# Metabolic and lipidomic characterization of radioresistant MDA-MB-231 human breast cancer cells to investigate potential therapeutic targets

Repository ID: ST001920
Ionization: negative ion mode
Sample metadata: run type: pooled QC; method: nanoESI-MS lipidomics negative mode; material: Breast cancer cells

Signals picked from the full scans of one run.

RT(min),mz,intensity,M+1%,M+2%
1.61,564.1,1.3e4,-,-
1.61,584.6,1.0e4,-,-
1.61,760.1,7.0e3,-,-
1.61,785.9,1.1e4,-,-
1.62,539.1,6.3e3,-,-
1.62,788.4,9.6e3,-,-
1.62,885.6,6.4e3,-,-
1.62,534.6,6.3e3,-,-
1.62,616.1,7.4e3,33,-
1.63,536.0,6.7e3,-,-
1.63,594.3,9.5e3,-,-
1.63,586.2,7.9e3,-,-
1.63,537.2,1.2e4,-,-
1.63,561.3,7.3e3,-,-
1.64,585.9,7.6e3,-,-
1.64,565.6,9.8e3,40,-
1.64,788.5,9.5e3,-,-
1.65,609.2,6.4e3,-,-
1.65,539.1,6.7e3,-,-
1.65,609.1,6.7e3,-,-
1.65,582.5,6.2e3,-,-
1.65,885.6,8.0e3,-,-
1.65,788.0,8.5e3,-,-
1.65,786.8,8.4e3,-,-
1.66,562.2,1.1e4,-,-
1.66,584.0,7.0e3,-,-
1.67,760.1,6.2e3,-,-
1.67,786.3,1.1e4,-,-
1.67,535.1,9.8e3,-,-
1.67,596.1,6.2e3,-,-
1.67,610.5,6.3e3,-,-
1.68,568.1,6.4e3,-,-
1.68,558.8,6.1e3,-,-
1.69,559.0,6.4e3,-,-
1.69,585.4,9.7e3,-,-
1.69,566.1,8.2e3,-,-
1.69,565.1,1.2e4,-,-
1.69,760.2,7.7e3,-,-
1.69,594.1,1.1e4,-,-
1.69,562.0,9.1e3,-,-
1.69,560.9,7.8e3,-,-
1.70,583.1,6.1e3,-,-
1.70,885.6,8.1e3,-,-
1.71,536.1,7.2e3,-,-
1.71,539.2,6.6e3,-,-
1.71,786.4,1.1e4,-,-
1.71,563.7,1.0e4,-,-
1.71,565.4,1.0e4,-,-
1.71,609.3,6.4e3,-,-
1.71,584.4,1.2e4,-,-
1.71,585.7,7.4e3,-,-
1.71,584.0,7.0e3,-,-
1.72,788.4,9.1e3,-,-
1.72,534.8,8.8e3,-,-
1.72,586.9,8.1e3,-,-
1.72,785.3,6.7e3,-,-
1.72,509.2,6.2e3,-,-
1.72,585.0,1.5e4,53,-
1.73,760.4,7.0e3,-,-
1.73,537.0,1.2e4,34,-
1.75,610.5,6.3e3,-,-
1.75,585.3,1.1e4,-,-
1.75,586.9,7.3e3,-,-
1.75,565.0,1.2e4,-,-
1.75,561.3,8.4e3,-,-
1.75,610.5,6.4e3,-,-
1.75,566.1,8.8e3,-,-
1.75,560.9,7.7e3,-,-
1.76,564.3,1.1e4,-,-
1.76,885.6,7.9e3,-,-
1.76,760.2,7.8e3,-,-
1.76,558.9,6.6e3,-,-
1.76,747.6,6.1e3,-,-
1.76,565.6,8.1e3,52,-
1.77,786.4,8.3e3,-,-
1.77,564.2,1.1e4,-,-
1.77,582.5,6.1e3,-,-
1.78,608.5,7.0e3,-,-
1.78,563.3,1.6e4,-,-
1.78,786.1,1.2e4,-,-
1.78,594.1,9.9e3,-,-
1.78,788.0,9.8e3,-,-
1.78,587.0,8.5e3,-,-
1.79,565.0,1.2e4,-,-
1.79,582.8,6.6e3,-,-
1.79,788.4,8.9e3,43,-
1.79,562.4,8.7e3,-,-
1.79,536.4,6.2e3,-,-
1.79,562.7,1.4e4,-,-
1.79,535.4,7.8e3,-,-
1.79,536.5,6.4e3,-,-
1.80,786.8,8.9e3,-,-
1.80,587.4,6.0e3,-,-
1.80,534.7,7.5e3,-,-
1.80,584.5,1.1e4,-,-
1.80,585.9,7.8e3,-,-
1.80,558.7,6.5e3,-,-
1.81,563.9,1.0e4,-,-
1.81,565.3,1.1e4,-,-
1.81,585.0,1.4e4,-,-
